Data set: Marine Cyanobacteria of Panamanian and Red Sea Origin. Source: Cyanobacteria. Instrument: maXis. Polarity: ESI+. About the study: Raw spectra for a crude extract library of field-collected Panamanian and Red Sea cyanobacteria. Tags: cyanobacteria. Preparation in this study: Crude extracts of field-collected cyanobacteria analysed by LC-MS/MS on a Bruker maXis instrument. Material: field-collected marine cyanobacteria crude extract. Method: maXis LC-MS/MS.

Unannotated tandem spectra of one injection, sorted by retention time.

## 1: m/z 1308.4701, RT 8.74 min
```text
667.2089 100%
669.2061 53%
668.2145 39%
587.2806 23%
543.2883 20%
670.2079 17%
588.2892 11%
605.1996 9%
355.1773 9%
423.0940 8%
421.0939 8%
664.2466 6%
544.2941 5%
422.0907 5%
607.2104 5%
424.1053 4%
439.1112 4%
668.8879 4%
```

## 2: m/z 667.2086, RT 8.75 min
```text
667.2083 100%
355.1701 54%
543.2917 47%
607.2087 33%
525.2769 32%
587.2808 27%
605.2064 25%
356.1764 23%
381.2270 22%
145.0853 20%
588.2847 19%
153.0520 18%
171.1165 16%
526.2913 16%
423.0956 15%
388.2409 15%
399.1765 15%
338.1803 13%
```

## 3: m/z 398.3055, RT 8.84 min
```text
398.3060 100%
117.0693 23%
131.0836 12%
145.0992 9%
143.0864 6%
109.1006 6%
381.2854 6%
129.0701 6%
109.0655 4%
121.1035 4%
227.1802 4%
123.1146 4%
105.0725 4%
323.2328 4%
118.0703 4%
305.2224 4%
149.0961 4%
95.0871 3%
```

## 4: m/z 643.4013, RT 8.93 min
```text
341.1790 100%
342.1833 23%
359.1849 16%
640.3204 11%
145.0448 9%
639.2977 8%
341.2335 8%
490.2140 8%
568.2830 7%
596.3199 7%
215.0219 7%
257.0834 7%
301.1922 7%
524.3284 7%
166.9502 7%
562.3694 7%
343.1814 6%
643.4045 6%
```

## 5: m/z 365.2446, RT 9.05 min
```text
365.2454 100%
309.2207 15%
303.1511 9%
285.1723 9%
339.1596 8%
303.1828 7%
301.1465 7%
237.0707 7%
188.9056 6%
325.1452 6%
158.0072 6%
319.1554 6%
170.9934 6%
302.2043 6%
299.1322 6%
227.0568 6%
156.9778 5%
251.0503 5%
```

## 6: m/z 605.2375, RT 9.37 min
```text
603.2182 100%
605.2356 97%
500.2113 60%
499.2149 45%
550.2609 45%
527.2062 43%
458.2171 39%
263.1230 36%
529.2198 35%
498.2029 34%
501.2322 34%
531.2405 33%
515.2614 30%
563.2654 28%
485.2329 28%
252.1486 27%
442.7303 27%
483.2127 26%
```

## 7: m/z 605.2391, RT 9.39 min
```text
603.2296 100%
605.2370 93%
550.2574 65%
499.2068 62%
501.2247 56%
531.2362 49%
500.2144 44%
476.2236 41%
559.2358 37%
503.2415 34%
363.2308 28%
517.2250 28%
478.2752 28%
502.2400 27%
563.2674 27%
549.2484 26%
456.2372 26%
591.2659 25%
```

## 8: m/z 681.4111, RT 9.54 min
```text
681.4124 100%
679.4208 41%
603.3872 10%
527.3062 10%
528.3176 8%
467.2988 8%
377.2170 7%
622.3893 6%
391.2352 5%
282.7053 5%
317.1834 5%
604.3875 5%
663.4085 5%
664.4059 4%
449.2805 4%
585.3922 4%
149.0984 4%
222.1275 4%
```

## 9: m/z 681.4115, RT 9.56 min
```text
681.4107 100%
679.4122 67%
603.3793 17%
467.2866 14%
622.3882 13%
265.1952 12%
527.3151 12%
449.2783 11%
401.2269 9%
621.3879 9%
528.3064 8%
171.1221 7%
604.3828 7%
663.4059 7%
192.9453 7%
527.3765 7%
528.9063 7%
187.1168 7%
```

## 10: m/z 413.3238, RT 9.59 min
```text
413.3232 100%
153.0547 13%
305.3381 13%
227.1221 10%
364.8284 9%
162.0807 7%
125.0606 7%
283.1857 6%
358.1612 5%
```

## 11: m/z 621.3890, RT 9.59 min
```text
538.2569 100%
565.2467 83%
521.2574 57%
493.2600 50%
466.2346 37%
465.2279 34%
621.3895 34%
503.2416 31%
523.2322 28%
537.2548 27%
451.2083 27%
547.2318 26%
477.2647 22%
475.2191 21%
492.2252 18%
504.2586 17%
491.2124 17%
420.2307 16%
```

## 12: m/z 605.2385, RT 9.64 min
```text
605.2373 100%
603.2215 68%
500.2177 39%
501.2273 31%
499.2113 28%
529.2230 20%
527.2056 18%
530.2238 14%
528.2164 14%
483.2128 11%
498.2060 10%
488.2236 10%
603.4045 9%
502.2310 8%
484.2037 8%
456.2216 7%
497.1948 6%
475.2106 6%
```

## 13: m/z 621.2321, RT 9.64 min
```text
538.2579 100%
621.2337 87%
619.2226 84%
474.2424 49%
565.2431 41%
521.2500 33%
492.2112 32%
466.2335 32%
472.2236 31%
500.2171 31%
537.2460 27%
503.2443 26%
534.2239 26%
493.2505 23%
473.2317 23%
497.2025 22%
584.2546 22%
488.2212 21%
```

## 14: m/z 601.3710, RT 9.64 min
```text
500.2198 100%
499.2088 74%
529.2227 69%
527.2054 55%
501.2263 49%
498.2047 45%
528.2134 32%
545.2117 25%
429.2025 24%
516.2167 21%
543.1971 20%
488.2159 19%
319.1939 19%
484.1881 18%
485.1918 17%
497.1974 17%
490.2360 17%
337.2019 16%
```

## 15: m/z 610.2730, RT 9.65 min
```text
610.2726 100%
559.2316 44%
591.2581 38%
550.2572 35%
477.2146 28%
531.2391 25%
504.2397 23%
592.2543 22%
486.2406 21%
521.2480 21%
549.2492 20%
532.2419 19%
551.2605 19%
485.2323 18%
522.2700 17%
513.2145 16%
577.2465 16%
407.2308 15%
```

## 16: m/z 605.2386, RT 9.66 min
```text
603.2239 100%
605.2385 86%
500.2185 35%
501.2314 30%
498.2020 25%
527.2092 19%
499.2116 17%
559.2290 17%
529.2197 16%
528.2086 14%
503.2372 14%
502.2269 13%
484.1813 11%
490.2320 11%
603.3947 10%
531.2328 10%
486.2015 10%
489.2318 10%
```

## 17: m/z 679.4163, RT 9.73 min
```text
679.4166 100%
219.1715 5%
604.3779 4%
435.2513 4%
433.2247 3%
677.4219 3%
369.2216 3%
663.3990 3%
346.2005 3%
273.1305 3%
547.2952 3%
578.2712 3%
365.2162 3%
153.0593 3%
527.3100 3%
349.1932 3%
664.3997 3%
676.4016 3%
```

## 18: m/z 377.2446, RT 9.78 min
```text
377.2432 100%
335.2199 24%
375.1610 6%
336.2109 6%
375.2448 6%
```

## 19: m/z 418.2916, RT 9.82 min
```text
153.0555 100%
227.1253 49%
418.2946 37%
266.0830 34%
309.1200 33%
171.0635 32%
125.0615 28%
136.0468 27%
135.0439 25%
229.1297 24%
271.1555 23%
361.2343 21%
```

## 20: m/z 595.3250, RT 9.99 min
```text
595.3288 100%
479.2480 12%
567.2972 8%
592.3535 8%
522.3031 7%
421.2394 7%
591.3964 6%
422.2582 6%
495.2896 6%
524.3049 5%
593.3344 5%
593.3831 5%
592.8984 5%
535.2704 5%
480.2537 4%
173.1308 4%
549.2591 4%
566.2869 4%
```

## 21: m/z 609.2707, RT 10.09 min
```text
609.2688 100%
550.2580 28%
551.2598 15%
607.2546 9%
521.2520 9%
533.2605 9%
223.0955 8%
607.4385 8%
329.2476 7%
477.2176 7%
479.2300 7%
450.2385 7%
163.1379 7%
425.4147 7%
563.8552 7%
535.2283 6%
536.2300 6%
534.2603 5%
```

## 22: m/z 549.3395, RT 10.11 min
```text
549.3420 100%
377.1890 10%
378.2254 8%
491.2419 8%
437.2145 8%
547.8347 8%
547.3587 6%
276.1593 6%
546.3777 6%
225.0684 6%
489.3191 5%
490.2400 5%
376.2556 5%
476.2376 5%
505.2618 5%
547.3912 5%
144.0835 5%
461.2650 5%
```

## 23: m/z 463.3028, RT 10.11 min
```text
463.3034 100%
134.1012 6%
290.2893 6%
184.0984 6%
376.0859 5%
461.3513 5%
442.2997 5%
352.1890 5%
247.1401 4%
382.3108 4%
```

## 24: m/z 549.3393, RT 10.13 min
```text
549.3400 100%
377.1939 9%
489.3201 6%
225.0760 5%
265.0716 5%
547.3378 5%
547.2816 5%
505.2730 4%
434.2449 4%
546.4184 4%
179.0766 4%
207.0684 4%
413.3435 4%
546.3699 4%
331.2103 3%
189.1277 3%
461.3173 3%
547.3859 3%
```

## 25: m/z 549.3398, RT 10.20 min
```text
549.3398 100%
507.2711 10%
435.2490 9%
463.2134 8%
225.0764 6%
546.3733 6%
434.2478 6%
478.2441 5%
547.3746 5%
464.2108 5%
265.0653 4%
377.1902 4%
479.2408 4%
508.2786 4%
489.3119 3%
522.2271 3%
546.4431 3%
463.2818 3%
```

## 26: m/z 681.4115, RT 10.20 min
```text
681.4138 100%
604.3824 15%
678.3646 12%
380.1616 12%
679.3867 10%
127.0307 8%
130.0363 8%
296.1841 8%
478.1748 7%
603.3803 7%
679.3469 7%
198.0728 7%
273.2088 7%
603.4361 7%
116.0872 7%
678.4446 7%
134.0723 7%
449.2805 6%
```

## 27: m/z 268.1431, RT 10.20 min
```text
268.1447 100%
152.0507 16%
182.0636 16%
169.0492 12%
192.0837 12%
91.0573 11%
246.1323 11%
183.0674 9%
97.0132 8%
185.0655 7%
224.1306 7%
105.0711 7%
171.1166 6%
196.0743 6%
126.0340 5%
153.0554 5%
```

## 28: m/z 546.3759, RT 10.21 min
```text
546.3754 100%
225.0765 50%
377.1900 35%
435.2495 24%
197.0832 24%
161.0570 24%
207.0652 22%
243.0874 22%
192.0676 22%
179.0684 22%
355.2142 20%
489.3176 19%
162.0628 18%
189.0531 18%
226.0791 17%
507.2772 17%
265.0602 17%
356.1993 16%
```

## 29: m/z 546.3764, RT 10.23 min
```text
546.3768 100%
377.1938 52%
490.3240 37%
225.0751 36%
437.2112 35%
179.0663 31%
503.2376 31%
434.2498 29%
376.4135 27%
432.2600 27%
521.2508 27%
107.0888 26%
435.2532 26%
477.2325 25%
97.1003 25%
355.9413 24%
115.9673 24%
378.1951 21%
```

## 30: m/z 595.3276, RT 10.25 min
```text
595.3274 100%
421.2364 11%
522.2986 10%
567.2945 8%
479.2417 5%
523.3037 5%
422.2410 5%
566.2914 3%
507.2748 3%
476.2568 3%
568.3031 3%
535.3065 3%
493.2663 3%
465.2227 2%
480.2449 2%
524.3024 2%
435.2529 1%
549.2726 1%
```

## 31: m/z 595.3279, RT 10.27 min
```text
595.3276 100%
421.2375 12%
567.2957 12%
522.2975 11%
422.2414 5%
523.3012 5%
479.2430 5%
568.2999 4%
494.2622 4%
476.2546 3%
566.2853 3%
465.2271 2%
480.2517 2%
507.2767 2%
535.3087 2%
495.2643 2%
435.2535 2%
436.2606 1%
```

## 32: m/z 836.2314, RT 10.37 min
```text
360.2349 100%
361.2379 26%
328.2083 9%
362.2328 6%
291.0629 5%
833.5718 4%
131.0892 4%
143.0538 4%
105.0752 3%
569.2473 3%
145.0956 3%
430.2797 3%
188.0477 3%
184.0728 3%
834.5839 2%
477.0068 2%
```

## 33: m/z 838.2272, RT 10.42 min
```text
360.2363 100%
361.2386 46%
188.0536 12%
184.0784 10%
140.0560 9%
362.2271 9%
291.0687 8%
478.9930 6%
76.9711 6%
355.3444 6%
838.2335 6%
355.1195 5%
328.2122 4%
836.2359 4%
```

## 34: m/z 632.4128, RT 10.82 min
```text
251.0931 100%
632.4089 70%
269.1008 69%
233.0764 63%
576.3674 53%
187.0761 46%
181.0884 44%
205.0884 39%
223.0987 37%
217.1795 33%
325.1630 33%
630.4178 33%
121.0266 31%
153.0616 30%
382.2277 29%
602.9091 29%
460.2670 29%
177.0932 28%
```

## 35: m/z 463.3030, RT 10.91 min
```text
463.3015 100%
461.4765 11%
382.0058 8%
148.0348 6%
285.8502 6%
```

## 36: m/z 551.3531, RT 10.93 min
```text
549.3391 100%
551.3561 68%
167.0707 26%
225.0751 14%
185.0777 12%
179.0705 11%
379.2024 10%
139.0732 10%
377.1960 10%
281.1392 10%
489.3163 9%
207.0657 9%
183.0646 8%
161.0626 7%
179.1108 6%
168.0959 6%
164.0847 6%
309.9743 5%
```

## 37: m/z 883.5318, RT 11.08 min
```text
883.5300 100%
609.2692 51%
549.2529 28%
608.2641 22%
607.2894 20%
610.2728 13%
548.2377 11%
533.2587 10%
531.2363 10%
591.2603 9%
632.4160 8%
229.0767 8%
559.2383 8%
301.1995 7%
850.5764 7%
146.1248 7%
441.2383 7%
528.2881 7%
```

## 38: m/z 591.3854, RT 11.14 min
```text
591.3881 100%
479.2643 16%
367.1332 9%
311.2964 8%
589.3977 8%
175.0722 8%
461.3481 8%
120.0813 8%
563.3045 8%
300.1582 7%
461.2430 7%
353.1678 6%
589.4349 6%
349.1312 5%
589.7851 5%
588.5038 5%
```

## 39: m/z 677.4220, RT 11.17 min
```text
677.4224 100%
617.4014 18%
675.4634 18%
618.4227 15%
505.2693 12%
477.3117 10%
674.4556 9%
565.2979 9%
393.1545 8%
562.3064 7%
279.0902 6%
205.0829 6%
297.0966 5%
394.1591 5%
564.3235 5%
453.1804 5%
233.0795 4%
```

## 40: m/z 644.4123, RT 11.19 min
```text
644.4152 100%
584.3906 28%
641.4455 16%
234.1464 16%
477.3194 15%
274.1449 13%
474.2788 12%
534.2999 12%
207.1382 11%
478.3212 11%
472.2726 10%
586.4003 10%
532.2858 10%
389.1999 9%
280.1537 9%
223.0944 9%
320.1489 9%
256.1337 8%
```

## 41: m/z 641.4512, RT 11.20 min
```text
641.4483 100%
472.2780 71%
584.3929 67%
477.3219 63%
302.1372 47%
274.1454 46%
320.1515 45%
278.1375 43%
256.1320 37%
478.3176 37%
260.1317 33%
365.1930 32%
527.3047 32%
234.1501 32%
585.3812 31%
387.7656 30%
474.2766 29%
580.4125 29%
```

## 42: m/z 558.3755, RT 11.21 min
```text
558.3756 100%
446.2529 17%
254.1395 14%
236.1312 14%
336.1335 12%
181.1245 11%
447.2502 11%
334.1341 11%
448.2623 11%
388.2432 10%
197.0837 8%
163.1132 7%
390.1852 7%
389.2590 7%
366.2637 6%
190.1253 6%
305.1672 6%
161.0879 5%
```

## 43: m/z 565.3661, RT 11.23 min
```text
563.3521 100%
253.0743 19%
161.0577 16%
565.3707 15%
503.3358 14%
327.1362 14%
180.0696 12%
179.0674 9%
392.2173 9%
207.1400 9%
197.0799 8%
181.0508 7%
205.0880 7%
209.0779 7%
182.0534 7%
334.2202 7%
562.4020 6%
281.1425 5%
```

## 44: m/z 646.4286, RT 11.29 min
```text
646.4271 100%
586.4036 22%
587.4055 13%
414.2578 12%
234.1477 12%
644.4163 12%
559.2711 11%
262.1437 9%
216.1381 9%
280.1560 9%
526.3782 8%
244.1339 7%
305.1774 6%
474.2815 6%
189.1305 5%
477.3178 5%
217.1283 4%
549.2788 4%
```

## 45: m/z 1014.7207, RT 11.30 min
```text
560.3912 100%
561.3921 46%
477.3199 27%
558.3738 18%
563.3494 14%
478.3240 9%
559.3766 9%
562.3979 8%
254.1369 5%
236.1297 4%
500.3663 4%
498.3494 4%
564.3700 3%
501.3791 3%
513.8071 3%
479.3147 3%
563.4555 3%
446.2585 2%
```

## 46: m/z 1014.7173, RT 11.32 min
```text
560.3911 100%
561.3965 41%
477.3170 14%
562.4036 11%
254.1389 9%
558.3752 7%
563.3545 6%
500.3745 6%
559.3765 6%
527.3381 5%
560.9787 5%
501.3659 4%
564.3426 4%
197.0717 4%
561.0432 3%
448.2678 3%
565.3712 3%
560.3215 3%
```

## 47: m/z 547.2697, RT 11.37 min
```text
547.2684 100%
488.2513 16%
461.1935 12%
477.2237 11%
487.2481 8%
475.2158 8%
473.1956 8%
505.2650 8%
476.2466 7%
545.3635 7%
476.2159 7%
519.2737 7%
235.1976 6%
201.1669 6%
255.1453 6%
487.2071 6%
459.2571 6%
280.1596 6%
```

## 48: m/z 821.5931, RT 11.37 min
```text
821.5967 100%
819.5392 17%
413.2688 11%
353.2596 8%
415.2722 8%
429.2467 8%
818.5084 7%
185.1524 7%
576.7896 7%
360.2201 7%
587.2974 6%
819.4880 6%
203.1017 5%
414.2789 4%
```

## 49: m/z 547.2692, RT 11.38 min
```text
547.2692 100%
476.2218 16%
517.2547 12%
461.2040 10%
473.1978 9%
426.3312 8%
515.2377 8%
227.1874 7%
532.2443 7%
475.2112 6%
504.2466 6%
474.1921 6%
489.2180 5%
488.2538 5%
420.2118 5%
136.0789 5%
427.1405 4%
492.2468 4%
```

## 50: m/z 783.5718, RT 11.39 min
```text
413.2679 100%
393.2962 92%
391.2798 50%
414.2693 35%
394.2993 23%
184.0738 22%
392.2846 15%
415.2802 10%
301.1408 10%
397.2877 7%
281.1718 7%
302.1494 6%
395.3003 6%
146.0936 5%
436.3724 5%
312.8981 5%
780.5809 5%
189.0121 5%
```

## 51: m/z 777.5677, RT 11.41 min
```text
391.2804 100%
413.2661 95%
777.5698 19%
392.2870 16%
414.2702 15%
301.1396 12%
393.3016 3%
302.1470 2%
189.0156 2%
279.1555 2%
168.0779 2%
774.5209 2%
409.2936 2%
454.2922 2%
264.1761 2%
775.5130 2%
239.1660 1%
273.1811 1%
```

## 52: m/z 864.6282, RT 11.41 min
```text
474.3546 100%
477.3172 38%
475.3576 32%
472.3358 11%
478.3249 9%
495.2986 8%
413.2687 7%
391.2688 6%
171.0685 5%
360.2210 5%
496.3152 4%
362.2369 4%
476.3555 3%
149.0251 3%
387.1861 3%
862.9387 3%
478.0284 3%
479.3305 3%
```

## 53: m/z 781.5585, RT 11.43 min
```text
413.2672 100%
391.2823 90%
414.2696 26%
392.2842 20%
301.1414 13%
415.2726 8%
279.1532 4%
393.2906 4%
189.0144 3%
184.0734 2%
778.5735 2%
777.5719 2%
779.5814 2%
431.2703 1%
394.2951 1%
```

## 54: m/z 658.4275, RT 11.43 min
```text
658.4295 100%
246.1479 18%
486.2844 14%
292.1558 13%
538.3915 12%
374.1591 9%
598.4074 8%
426.2671 8%
274.1454 8%
228.1350 7%
599.4243 7%
293.1591 6%
546.2983 6%
256.1348 5%
600.4116 5%
297.1266 4%
413.2551 4%
233.1159 4%
```

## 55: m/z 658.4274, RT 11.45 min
```text
658.4317 100%
246.1492 15%
228.1367 11%
486.2777 11%
598.4039 11%
256.1340 9%
292.1550 9%
426.2626 8%
274.1436 8%
546.3026 6%
219.1355 5%
599.4150 4%
310.1633 4%
487.2870 4%
538.3864 4%
374.1555 3%
247.1328 3%
275.1432 3%
```

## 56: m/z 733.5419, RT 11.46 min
```text
733.5447 100%
169.1671 15%
181.0505 12%
731.4999 9%
383.2014 8%
538.5154 8%
253.0767 8%
277.1499 7%
520.5029 7%
539.5312 6%
184.0706 6%
572.3846 6%
219.2068 6%
732.0140 6%
558.5328 5%
248.1228 5%
335.3956 5%
235.2403 5%
```

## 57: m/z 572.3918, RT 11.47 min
```text
572.3922 100%
400.2462 14%
248.1283 11%
202.1219 6%
348.1412 6%
266.1380 5%
570.4377 5%
569.4332 5%
401.2456 5%
512.3696 4%
220.1321 4%
460.2638 3%
317.1686 3%
105.0687 3%
249.1280 3%
477.3655 3%
289.1167 3%
175.1109 2%
```

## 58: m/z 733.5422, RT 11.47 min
```text
733.5441 100%
731.4825 23%
118.1191 15%
556.5262 13%
539.5206 12%
392.2834 11%
169.1690 11%
391.2799 11%
163.0736 11%
520.5305 10%
538.5105 10%
383.2040 10%
495.3289 9%
253.0717 9%
271.0840 8%
731.5904 8%
261.1044 8%
515.1926 8%
```

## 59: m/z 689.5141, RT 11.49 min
```text
689.5185 100%
687.4664 17%
686.4314 14%
686.4697 11%
184.0699 6%
521.3407 6%
```

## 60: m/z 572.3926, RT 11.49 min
```text
572.3927 100%
248.1286 12%
202.1231 11%
400.2452 10%
460.2680 8%
266.1391 8%
512.3716 6%
288.1202 5%
348.1409 5%
175.1115 5%
220.1334 4%
461.2747 3%
401.2481 3%
317.1722 3%
230.1163 3%
203.1247 3%
174.1293 3%
249.1318 2%
```
